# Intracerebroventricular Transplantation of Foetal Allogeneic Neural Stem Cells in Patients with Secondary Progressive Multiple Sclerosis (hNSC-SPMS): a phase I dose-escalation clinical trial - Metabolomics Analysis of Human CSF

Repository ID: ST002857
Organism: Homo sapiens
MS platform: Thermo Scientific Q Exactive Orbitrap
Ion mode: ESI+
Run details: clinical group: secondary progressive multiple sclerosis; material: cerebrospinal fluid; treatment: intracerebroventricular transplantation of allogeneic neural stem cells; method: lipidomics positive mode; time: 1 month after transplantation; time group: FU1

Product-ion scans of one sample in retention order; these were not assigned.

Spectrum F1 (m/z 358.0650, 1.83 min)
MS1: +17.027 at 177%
300.062 100
91.058 86
288.007 47
358.067 27
93.055 25
73.048 21
299.061 20
92.057 18
287.006 17
191.107 17
286.011 12
306.017 9
271.976 7
284.033 6
74.051 5
92.062 5
305.018 5

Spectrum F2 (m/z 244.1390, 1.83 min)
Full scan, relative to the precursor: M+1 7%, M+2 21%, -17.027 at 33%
119.019 100
161.066 94
137.030 65
179.076 63
142.035 61
160.045 31
228.040 14
101.009 9

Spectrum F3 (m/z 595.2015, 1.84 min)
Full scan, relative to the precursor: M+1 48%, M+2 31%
59.061 100

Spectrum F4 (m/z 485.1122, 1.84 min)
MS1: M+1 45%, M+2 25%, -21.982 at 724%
485.113 100
469.069 3
88.184 2
209.628 2
66.844 2
78.437 2
275.520 2
171.510 2
142.294 2
183.690 2
50.535 2
60.855 2

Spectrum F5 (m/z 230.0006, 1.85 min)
146.919 100
201.662 95
97.287 83
77.860 78
163.884 76
72.687 72
50.537 69
72.552 67
68.544 67
53.440 58

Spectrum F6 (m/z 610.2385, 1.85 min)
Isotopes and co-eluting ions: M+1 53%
74.097 100
471.675 78
330.137 71
123.834 58
61.027 57

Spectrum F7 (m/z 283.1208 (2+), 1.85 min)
225.043 100
223.063 55
227.022 12
301.059 10

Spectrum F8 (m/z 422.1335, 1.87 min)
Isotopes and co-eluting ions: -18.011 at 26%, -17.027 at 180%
371.064 100
91.058 84
107.053 67
166.076 45
225.964 41

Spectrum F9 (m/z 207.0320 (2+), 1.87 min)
225.043 100
227.022 14
167.056 10
143.036 9
161.048 8
205.132 8
51.543 7
66.366 6
69.904 6
58.845 5

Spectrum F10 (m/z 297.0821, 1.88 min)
283.030 100
281.050 27
91.058 24
266.999 18
73.048 14
225.043 13
265.019 8

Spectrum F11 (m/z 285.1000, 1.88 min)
225.043 100
227.041 82
225.062 45
227.021 16
229.021 8
226.043 7
268.978 6
229.001 6
57.071 4

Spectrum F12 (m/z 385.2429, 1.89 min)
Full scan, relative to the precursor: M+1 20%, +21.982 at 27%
175.045 100
274.806 29
270.934 28
260.318 26
64.956 21

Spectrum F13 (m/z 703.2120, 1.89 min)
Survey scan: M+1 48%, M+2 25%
657.100 100
528.081 95
318.933 92
53.930 72

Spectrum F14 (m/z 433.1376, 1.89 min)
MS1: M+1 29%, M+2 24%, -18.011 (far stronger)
91.058 100
363.024 33
73.047 28
167.055 20
333.174 19
216.790 17
160.210 16

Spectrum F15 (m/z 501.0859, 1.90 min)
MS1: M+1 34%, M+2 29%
308.466 100
94.640 86
63.150 82
50.949 80

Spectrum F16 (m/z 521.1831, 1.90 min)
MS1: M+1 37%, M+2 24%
59.061 100
301.059 18
299.061 18
167.055 14
91.058 12
300.063 6
345.975 5
346.976 4

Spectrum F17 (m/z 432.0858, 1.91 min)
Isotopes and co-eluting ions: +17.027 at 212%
91.058 100
362.025 63
167.056 29
73.048 27
93.055 20
361.024 17
92.057 15
360.032 12
169.052 12
345.978 12
168.055 11
218.229 8
177.154 8
197.936 7

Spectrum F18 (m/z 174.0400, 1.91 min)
169.035 100
65.972 16
81.002 15
63.916 14
95.891 13
60.029 13

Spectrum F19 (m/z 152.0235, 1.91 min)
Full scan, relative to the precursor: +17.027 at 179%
108.917 100
80.916 95
54.015 89

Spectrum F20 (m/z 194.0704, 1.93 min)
171.031 100
170.053 89
170.036 59
171.015 53
169.034 44
104.045 43

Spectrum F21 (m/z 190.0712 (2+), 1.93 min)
167.055 100
169.035 25
149.045 11

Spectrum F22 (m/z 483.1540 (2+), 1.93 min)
302.060 100
224.065 73
300.062 71
301.060 62
225.062 62
91.058 51
226.063 42
223.063 23
377.413 23
168.055 19

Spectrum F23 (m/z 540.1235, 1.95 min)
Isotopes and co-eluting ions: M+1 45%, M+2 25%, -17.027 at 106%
91.058 100
418.995 55
223.064 22
287.007 19
73.048 19
358.070 19
357.068 15
167.056 15
225.061 12
356.070 12
299.059 12
224.065 10
225.041 10
375.077 10
93.055 9
415.779 8
250.184 8

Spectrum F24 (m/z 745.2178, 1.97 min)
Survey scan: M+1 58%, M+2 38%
59.061 100
370.545 30
697.302 24
164.946 24
70.540 22
130.231 22
140.190 21
314.396 21
83.649 21
53.298 18

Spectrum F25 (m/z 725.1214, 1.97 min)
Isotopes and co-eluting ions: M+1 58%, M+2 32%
139.273 100
518.054 98
338.338 94
453.461 90
93.411 84
67.143 78

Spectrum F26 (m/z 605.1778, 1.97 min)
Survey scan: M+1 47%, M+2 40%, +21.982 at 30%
529.090 100
505.087 58
341.160 48
118.051 39
90.980 36

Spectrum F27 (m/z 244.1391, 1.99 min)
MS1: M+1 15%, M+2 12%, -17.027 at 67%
119.019 100
161.066 88
137.029 75
142.035 70
179.076 69
160.045 32
228.041 6
101.009 5
184.082 5

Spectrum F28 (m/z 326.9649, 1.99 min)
225.044 100
131.112 42
230.289 42
53.909 33

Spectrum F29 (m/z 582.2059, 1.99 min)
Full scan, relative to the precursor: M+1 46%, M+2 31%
308.181 100
61.914 91
348.795 89
170.976 83
74.062 69

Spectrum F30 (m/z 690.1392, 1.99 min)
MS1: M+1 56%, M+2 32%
534.968 100
91.058 72
167.055 62
646.090 49
531.248 38
125.114 37
133.837 37
89.965 36
410.146 36
209.994 33
115.069 33

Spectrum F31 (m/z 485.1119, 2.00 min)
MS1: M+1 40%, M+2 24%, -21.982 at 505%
485.113 100
110.072 3
349.886 3
469.073 3
189.782 2
135.165 2
168.042 2

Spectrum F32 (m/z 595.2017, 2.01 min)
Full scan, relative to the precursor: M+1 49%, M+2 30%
59.061 100

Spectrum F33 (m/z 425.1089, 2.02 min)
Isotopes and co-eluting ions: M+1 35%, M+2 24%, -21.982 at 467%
425.108 100
97.912 30
157.119 30
61.073 29
156.945 29
120.083 26

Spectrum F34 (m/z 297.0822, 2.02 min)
283.030 100
281.051 26
91.058 23
266.999 18
225.042 16
73.048 14
265.020 8
237.079 7

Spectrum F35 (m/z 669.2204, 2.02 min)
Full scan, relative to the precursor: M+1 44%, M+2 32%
59.061 100

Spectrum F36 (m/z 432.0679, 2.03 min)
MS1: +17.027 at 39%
91.058 100
362.026 40
345.977 36
73.047 26
361.026 21
168.971 20
281.780 18
189.021 17
55.908 16

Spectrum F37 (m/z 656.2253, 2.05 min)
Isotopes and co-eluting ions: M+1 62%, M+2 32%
282.762 100
501.685 95
222.114 89
68.893 84

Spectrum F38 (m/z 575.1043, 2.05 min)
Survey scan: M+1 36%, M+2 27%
426.420 100
115.194 99
139.178 80
72.562 80
104.411 78
71.018 76
67.168 65
60.466 63

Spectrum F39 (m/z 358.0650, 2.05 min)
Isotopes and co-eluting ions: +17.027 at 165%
91.058 100
300.062 88
358.068 42
288.007 35
191.107 32
93.055 28
73.048 26
287.007 22
92.057 20
92.062 13
286.010 12
299.060 9
306.018 8
184.116 8
85.936 7

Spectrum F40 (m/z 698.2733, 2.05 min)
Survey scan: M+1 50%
284.699 100
534.957 90
411.827 88
550.559 81
253.140 79
358.301 79
96.938 74
64.933 62

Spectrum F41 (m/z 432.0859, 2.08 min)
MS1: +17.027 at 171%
91.058 100
362.026 47
345.768 32
73.048 27
56.060 24

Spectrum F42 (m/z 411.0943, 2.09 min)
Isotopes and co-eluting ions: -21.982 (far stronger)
166.924 100
159.055 98
258.067 93
69.937 88
148.141 87
151.195 86
370.707 86
94.927 79

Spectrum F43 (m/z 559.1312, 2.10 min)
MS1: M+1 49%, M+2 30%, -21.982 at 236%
559.131 100
91.058 19
359.065 3
355.075 3
93.055 3
92.057 3
301.059 3
73.048 3
288.011 2
225.063 2
307.905 2

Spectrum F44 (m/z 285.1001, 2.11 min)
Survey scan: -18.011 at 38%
225.043 100
227.041 67
225.062 33
227.021 16
268.978 10
229.020 7
229.000 6

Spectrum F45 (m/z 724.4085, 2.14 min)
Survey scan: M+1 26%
88.113 100
359.946 16
506.183 14
679.087 14
281.152 12
80.931 11
63.954 11
60.073 10

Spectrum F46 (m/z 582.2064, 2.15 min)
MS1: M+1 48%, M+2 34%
355.069 100
62.983 90
409.235 88
63.932 86

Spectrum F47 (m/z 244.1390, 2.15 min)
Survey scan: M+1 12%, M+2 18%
119.019 100
161.066 84
179.076 79
137.029 69
142.035 64
160.046 31
228.041 12
101.009 7
226.062 6
161.040 6
143.056 4

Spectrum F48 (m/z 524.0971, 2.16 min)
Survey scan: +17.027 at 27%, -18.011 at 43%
91.058 100
360.029 50
347.974 36
167.056 32
489.320 30
302.061 27
160.121 26
102.872 24
303.061 24
345.976 24
197.770 23
355.769 22

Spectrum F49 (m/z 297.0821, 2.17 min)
283.030 100
281.050 31
91.058 25
266.999 19
225.042 15
73.048 8
265.020 7
256.263 5

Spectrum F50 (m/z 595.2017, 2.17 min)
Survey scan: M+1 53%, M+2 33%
59.061 100

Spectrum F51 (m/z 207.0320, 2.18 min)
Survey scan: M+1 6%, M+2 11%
153.428 100
189.250 98
117.247 92
202.631 91
86.989 91
73.134 80
56.157 79
76.074 78
132.786 78
51.281 75
56.178 75
70.935 73
